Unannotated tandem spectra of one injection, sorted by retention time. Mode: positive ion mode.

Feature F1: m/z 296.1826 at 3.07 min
[
1) 85.0618=354
2) 89.0586=619
3) 102.0671=365
4) 111.0718=444
5) 125.0958=349
6) 127.0421=365
7) 133.0868=1000
8) 133.1133=444
9) 139.0514=354
10) 155.1075=471
11) 168.1096=508
12) 173.1346=466
13) 177.1075=608
14) 187.1223=534
15) 188.0712=402
16) 192.0532=354
17) 195.1210=460
18) 203.1401=365
19) 217.1989=397
20) 239.1451=455
21) 267.1665=392
22) 288.8374=444
]

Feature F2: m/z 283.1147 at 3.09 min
[
1) 103.0716=53
2) 107.0878=53
3) 108.0816=67
4) 111.0843=112
5) 121.0863=55
6) 137.0570=61
7) 137.0756=53
8) 143.1080=54
9) 175.7977=56
10) 217.0991=72
11) 220.0999=73
12) 228.0687=63
13) 230.0876=53
14) 230.1629=58
15) 231.1320=55
16) 252.0719=117
17) 261.0684=55
18) 265.1372=54
19) 266.9209=67
20) 267.1516=106
21) 273.1834=56
22) 283.1135=1000
]

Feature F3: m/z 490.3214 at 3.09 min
[
1) 101.0833=353
2) 103.0395=374
3) 103.0724=642
4) 124.0175=384
5) 173.1301=321
6) 191.0653=353
7) 192.0641=337
8) 192.0916=337
9) 192.1302=326
10) 207.0487=342
11) 219.0777=400
12) 251.1149=368
13) 267.1530=511
14) 279.1858=332
15) 317.6901=353
16) 347.1455=384
17) 361.1699=337
18) 401.1581=342
19) 433.6550=321
20) 473.2943=500
21) 474.3015=463
22) 490.3222=1000
]

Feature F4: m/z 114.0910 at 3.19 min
[
1) 103.0069=87
2) 114.0908=1000
]

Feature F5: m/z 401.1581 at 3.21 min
[
1) 103.0742=56
2) 133.0932=66
3) 141.0253=32
4) 155.1016=31
5) 167.0651=40
6) 175.0999=34
7) 176.0851=32
8) 177.1045=76
9) 188.1065=46
10) 189.0437=32
11) 205.0854=31
12) 208.1008=39
13) 211.0938=1000
14) 212.0962=157
15) 235.0886=33
16) 263.0746=34
17) 275.1515=36
18) 287.1638=31
19) 366.6990=36
20) 381.1478=41
21) 383.1678=77
22) 395.7337=57
]

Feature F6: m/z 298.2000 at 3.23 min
[
1) 95.0859=500
2) 99.0438=507
3) 107.0458=515
4) 121.1023=765
5) 131.0821=883
6) 175.1053=507
7) 179.1744=537
8) 191.1214=603
9) 205.1614=772
10) 207.0945=743
11) 223.1671=684
12) 230.1539=618
13) 254.1693=1000
14) 261.1499=706
15) 263.1540=603
16) 279.1481=544
17) 280.1853=831
18) 281.1357=654
19) 283.1473=706
20) 296.1652=552
21) 296.1868=978
22) 296.2629=603
]

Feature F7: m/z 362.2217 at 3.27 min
[
1) 89.0580=223
2) 95.0833=182
3) 124.0795=159
4) 133.0857=419
5) 167.0677=163
6) 177.1104=275
7) 215.1807=160
8) 233.1971=275
9) 243.1512=154
10) 249.1886=172
11) 251.1987=216
12) 252.2048=150
13) 280.2210=146
14) 308.2181=256
15) 309.2202=142
16) 324.2172=228
17) 326.2308=1000
18) 327.2328=320
19) 344.2306=186
20) 360.1978=234
21) 360.2196=154
22) 360.2452=150
]

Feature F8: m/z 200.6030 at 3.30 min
[
1) 95.0794=637
2) 97.9364=862
3) 113.9859=650
4) 129.0869=725
5) 137.0639=888
6) 137.1361=712
7) 137.9614=963
8) 141.1245=725
9) 147.9060=750
10) 149.1343=625
11) 153.0560=663
12) 163.0920=950
13) 167.0636=950
14) 167.1074=625
15) 175.8162=912
16) 184.1254=725
17) 185.0572=1000
18) 185.0897=637
19) 192.0916=663
20) 199.0861=837
]

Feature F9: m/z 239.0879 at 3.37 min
[
1) 95.0853=67
2) 111.0424=77
3) 132.0283=81
4) 134.9404=77
5) 143.0875=88
6) 149.0979=73
7) 151.0743=67
8) 154.0981=59
9) 161.0943=83
10) 172.8033=75
11) 175.1263=68
12) 180.0802=64
13) 181.1060=80
14) 199.0497=69
15) 199.1310=59
16) 204.8037=73
17) 208.0854=63
18) 209.0644=71
19) 210.0486=69
20) 226.1215=96
21) 228.1094=59
22) 239.0881=1000
]

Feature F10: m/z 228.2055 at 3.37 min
[
1) 95.0504=319
2) 105.0336=353
3) 109.1076=323
4) 123.0873=277
5) 147.1141=269
6) 149.0591=1000
7) 150.0597=534
8) 157.1383=273
9) 175.0563=298
10) 177.0546=244
11) 178.0346=273
12) 183.1115=290
13) 183.1448=441
14) 186.9577=265
15) 191.1021=407
16) 198.0749=265
17) 203.0635=286
18) 205.0199=277
19) 205.1025=240
20) 206.0687=252
21) 209.0386=273
22) 209.1519=428
]

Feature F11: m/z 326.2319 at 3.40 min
[
1) 93.0667=224
2) 103.0737=363
3) 111.0814=212
4) 137.0920=292
5) 145.1031=236
6) 149.1366=212
7) 149.1611=242
8) 156.0688=224
9) 163.0751=339
10) 179.1107=215
11) 191.1480=212
12) 215.1803=289
13) 220.1680=242
14) 233.1888=265
15) 233.2162=274
16) 234.0975=233
17) 251.1989=522
18) 269.2191=413
19) 306.1820=248
20) 308.2202=265
21) 309.1528=248
22) 326.2354=1000
]

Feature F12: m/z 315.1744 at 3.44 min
[
1) 83.9488=106
2) 90.0592=116
3) 104.0749=114
4) 107.0897=114
5) 116.0880=125
6) 123.1148=158
7) 149.0608=191
8) 162.8507=124
9) 204.0786=124
10) 207.1739=125
11) 213.0890=223
12) 221.1491=178
13) 244.0644=117
14) 266.8946=134
15) 278.8633=111
16) 279.1342=294
17) 280.1495=112
18) 282.2031=182
19) 285.0854=107
20) 297.1383=134
21) 300.2142=190
22) 315.1778=1000
]

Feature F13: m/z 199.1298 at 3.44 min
[
1) 91.0524=285
2) 105.0669=199
3) 121.0949=228
4) 127.0508=177
5) 137.0577=202
6) 141.0889=165
7) 145.0213=160
8) 151.0532=185
9) 165.0856=293
10) 168.0154=185
11) 169.2027=194
12) 170.0856=177
13) 174.0885=154
14) 180.0719=160
15) 182.1543=185
16) 183.1482=333
17) 186.0589=194
18) 187.1152=185
19) 188.0595=191
20) 188.0672=162
21) 188.0882=217
22) 199.1305=1000
]

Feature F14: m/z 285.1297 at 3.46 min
[
1) 82.0802=61
2) 101.0553=64
3) 109.0301=63
4) 123.1357=59
5) 126.0513=61
6) 143.0889=66
7) 146.9839=60
8) 173.0567=61
9) 173.1431=70
10) 181.0819=65
11) 192.1412=71
12) 194.0693=123
13) 202.1077=69
14) 203.1116=71
15) 207.1339=59
16) 221.0328=76
17) 226.1872=73
18) 228.1257=66
19) 231.0524=62
20) 256.8245=133
21) 283.1457=76
22) 285.1300=1000
]

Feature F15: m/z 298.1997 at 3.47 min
[
1) 97.0296=605
2) 97.0662=1000
3) 99.0451=960
4) 111.0801=556
5) 147.1141=839
6) 154.0931=548
7) 158.0592=669
8) 163.1199=573
9) 184.0876=581
10) 187.1499=621
11) 200.0773=556
12) 223.1711=928
13) 237.1302=637
14) 239.0749=573
15) 239.1333=556
16) 244.1485=548
17) 252.1882=790
18) 265.1424=621
19) 280.1976=774
20) 281.1522=556
21) 281.1922=573
22) 296.1514=669
]

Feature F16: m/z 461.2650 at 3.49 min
[
1) 89.0586=744
2) 125.0934=463
3) 133.0860=1000
4) 133.1045=427
5) 142.8417=439
6) 155.0971=427
7) 166.0859=457
8) 166.1346=457
9) 181.0639=457
10) 197.1191=457
11) 210.1150=878
12) 215.1293=451
13) 221.1261=640
14) 244.1671=427
15) 251.1660=457
16) 254.1493=469
17) 276.1646=451
18) 283.1823=549
19) 367.2129=811
20) 405.2012=457
21) 439.2587=811
22) 461.2665=878
]

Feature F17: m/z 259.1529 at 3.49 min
[
1) 75.0254=247
2) 95.0839=335
3) 107.0795=239
4) 132.9090=259
5) 140.1202=283
6) 157.1009=247
7) 163.1300=251
8) 172.9338=275
9) 176.1114=251
10) 184.1091=247
11) 187.1362=402
12) 202.1078=259
13) 203.1250=450
14) 205.1337=247
15) 206.1085=335
16) 219.0864=247
17) 226.0676=363
18) 241.0592=243
19) 241.1402=570
20) 242.1692=251
21) 243.1585=498
22) 259.1543=1000
]

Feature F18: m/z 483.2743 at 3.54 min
[
1) 99.0347=394
2) 102.0648=394
3) 121.0402=467
4) 156.0767=515
5) 166.0912=406
6) 184.0981=448
7) 188.0989=400
8) 205.1021=424
9) 217.0899=479
10) 232.1274=400
11) 243.1473=436
12) 249.1391=497
13) 276.1577=558
14) 296.1802=424
15) 355.1849=406
16) 355.3560=430
17) 376.1998=412
18) 384.7574=533
19) 421.9079=418
20) 425.1152=400
21) 474.2275=527
22) 481.2607=1000
]

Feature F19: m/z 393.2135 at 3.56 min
[
1) 89.0604=413
2) 102.0710=461
3) 103.0756=449
4) 111.0393=731
5) 143.1056=395
6) 153.0905=629
7) 155.0686=1000
8) 167.0647=605
9) 169.0907=431
10) 173.0813=760
11) 186.0727=395
12) 207.1460=425
13) 213.1099=875
14) 217.1009=449
15) 262.1520=413
16) 280.7891=425
17) 305.1607=629
18) 349.1780=773
19) 359.1683=425
20) 386.2647=407
21) 387.1990=461
22) 391.1703=940
]

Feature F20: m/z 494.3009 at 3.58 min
[
1) 89.0591=271
2) 102.0660=224
3) 103.0374=212
4) 133.0850=1000
5) 146.0986=242
6) 156.1036=218
7) 165.0596=212
8) 167.0727=245
9) 175.1089=212
10) 177.1143=351
11) 177.1395=215
12) 184.1526=215
13) 239.1522=248
14) 243.1565=212
15) 280.1651=245
16) 345.1266=227
17) 350.2121=248
18) 470.5133=218
19) 471.8813=239
20) 488.5915=218
21) 492.2603=221
22) 494.3004=354
]

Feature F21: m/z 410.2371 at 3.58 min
[
1) 85.0674=882
2) 87.0497=894
3) 96.0804=777
4) 103.0758=765
5) 121.0427=753
6) 129.0758=882
7) 135.0935=765
8) 148.1045=800
9) 155.0665=812
10) 170.1276=812
11) 182.1505=800
12) 184.0987=800
13) 206.1375=823
14) 218.8780=918
15) 225.1169=777
16) 243.1374=871
17) 268.2159=894
18) 285.1601=1000
19) 340.7372=859
20) 365.0873=823
21) 372.1250=894
22) 408.2193=847
]

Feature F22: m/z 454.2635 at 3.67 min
[
1) 155.0698=274
2) 170.1456=175
3) 173.0782=270
4) 217.1082=230
5) 237.1017=283
6) 239.0884=524
7) 240.0882=243
8) 244.1270=184
9) 250.1584=208
10) 255.1455=178
11) 259.0835=211
12) 277.1009=208
13) 380.0585=171
14) 398.1679=164
15) 435.2381=169
16) 435.2690=180
17) 437.1729=167
18) 437.2393=285
19) 451.2582=180
20) 451.7695=189
21) 452.2760=162
22) 454.2619=1000
]

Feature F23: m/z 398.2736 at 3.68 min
[
1) 87.1016=603
2) 91.0525=595
3) 120.0670=595
4) 147.1022=628
5) 167.1176=570
6) 168.1085=628
7) 169.1126=612
8) 193.1125=587
9) 207.1404=686
10) 208.0942=1000
11) 211.0984=579
12) 228.1139=744
13) 258.0804=545
14) 265.1313=595
15) 274.0613=554
16) 279.1295=579
17) 292.1883=736
18) 293.0691=595
19) 294.1693=703
20) 306.1679=587
21) 363.2548=570
22) 381.2555=826
]

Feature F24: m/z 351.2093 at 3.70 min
[
1) 109.0654=722
2) 135.0744=670
3) 138.0922=691
4) 145.1029=670
5) 160.0045=701
6) 161.0674=660
7) 169.0452=660
8) 171.1192=660
9) 175.8452=701
10) 194.7873=711
11) 195.0509=701
12) 198.0944=701
13) 223.1748=681
14) 240.1273=660
15) 240.1643=742
16) 261.1166=660
17) 265.1344=701
18) 274.1637=742
19) 286.0768=711
20) 309.0860=908
21) 335.1775=670
22) 349.1594=1000
]

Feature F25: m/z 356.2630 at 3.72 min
[
1) 82.0436=102
2) 103.0746=286
3) 111.0436=147
4) 123.1172=154
5) 131.1060=145
6) 140.0965=119
7) 142.0847=111
8) 147.0981=271
9) 175.1290=250
10) 180.1333=102
11) 181.1700=112
12) 196.1377=108
13) 200.0829=118
14) 226.1122=125
15) 256.2320=114
16) 277.1465=103
17) 280.1928=109
18) 297.1920=141
19) 322.1992=147
20) 337.2095=118
21) 339.2356=326
22) 356.2668=1000
]

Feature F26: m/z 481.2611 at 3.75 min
[
1) 89.0591=306
2) 111.0438=434
3) 133.0847=233
4) 155.0697=785
5) 173.0790=384
6) 203.0322=190
7) 206.1228=233
8) 217.1055=837
9) 217.1310=203
10) 239.0917=213
11) 261.1346=546
12) 294.7079=193
13) 305.1569=311
14) 349.1915=424
15) 383.7485=190
16) 398.1934=185
17) 441.1560=271
18) 442.1511=404
19) 463.2428=211
20) 479.2392=233
21) 479.2909=303
22) 481.2647=1000
]

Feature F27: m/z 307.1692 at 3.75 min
[
1) 76.9801=383
2) 91.0562=485
3) 97.0609=395
4) 101.9645=437
5) 105.0697=736
6) 107.0470=1000
7) 135.0789=617
8) 145.0597=491
9) 147.0827=383
10) 173.0980=545
11) 179.1130=419
12) 187.1115=707
13) 197.0967=461
14) 202.1000=431
15) 217.1253=377
16) 225.1519=371
17) 233.1597=491
18) 247.1582=479
19) 265.0695=371
20) 267.9643=611
21) 273.1888=437
22) 279.1790=389
]

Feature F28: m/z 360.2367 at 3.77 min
[
1) 92.0339=341
2) 97.0638=363
3) 121.1007=626
4) 152.0862=374
5) 170.1507=357
6) 173.1329=615
7) 186.0890=396
8) 203.0153=379
9) 220.0469=352
10) 228.0957=374
11) 245.2090=428
12) 247.0521=423
13) 256.2255=583
14) 267.1386=379
15) 308.6738=368
16) 309.2049=374
17) 323.1986=417
18) 324.2233=379
19) 341.2077=533
20) 345.1927=566
21) 358.3195=341
22) 360.2400=1000
]

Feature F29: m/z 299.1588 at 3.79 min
[
1) 93.0742=515
2) 101.0950=574
3) 107.0446=780
4) 123.0961=470
5) 143.1008=485
6) 194.0971=500
7) 198.0609=507
8) 199.0697=934
9) 200.0769=684
10) 205.1224=581
11) 207.0945=566
12) 211.0750=493
13) 211.1044=574
14) 229.1327=507
15) 239.0681=610
16) 252.1650=831
17) 255.1645=574
18) 268.0816=478
19) 279.1360=574
20) 280.8657=610
21) 281.1479=1000
22) 283.1596=485
]

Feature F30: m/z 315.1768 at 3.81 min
[
1) 76.0395=62
2) 107.0477=167
3) 107.0795=72
4) 121.0974=71
5) 125.0946=93
6) 126.0631=54
7) 133.0646=106
8) 135.1183=70
9) 149.0592=125
10) 160.0950=55
11) 169.0943=64
12) 177.1581=76
13) 216.1238=55
14) 221.1618=55
15) 223.1651=60
16) 230.1357=85
17) 235.0795=55
18) 246.1360=77
19) 298.1985=104
20) 313.1613=79
21) 313.2161=55
22) 315.1772=1000
]

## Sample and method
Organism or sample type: Homo sapiens
MS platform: maXis
Study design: Forensic study of skin chemistry from swabs of volunteers' hands (fingers and palm) and of their personal objects such as phones, keys and wallets. Samples come from many healthy volunteers, analysed by LC-MS/MS.
Extract: ethanol-water (1:1)
Method: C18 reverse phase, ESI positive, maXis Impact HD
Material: skin swab, pinky finger
Clinical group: healthy
Dataset: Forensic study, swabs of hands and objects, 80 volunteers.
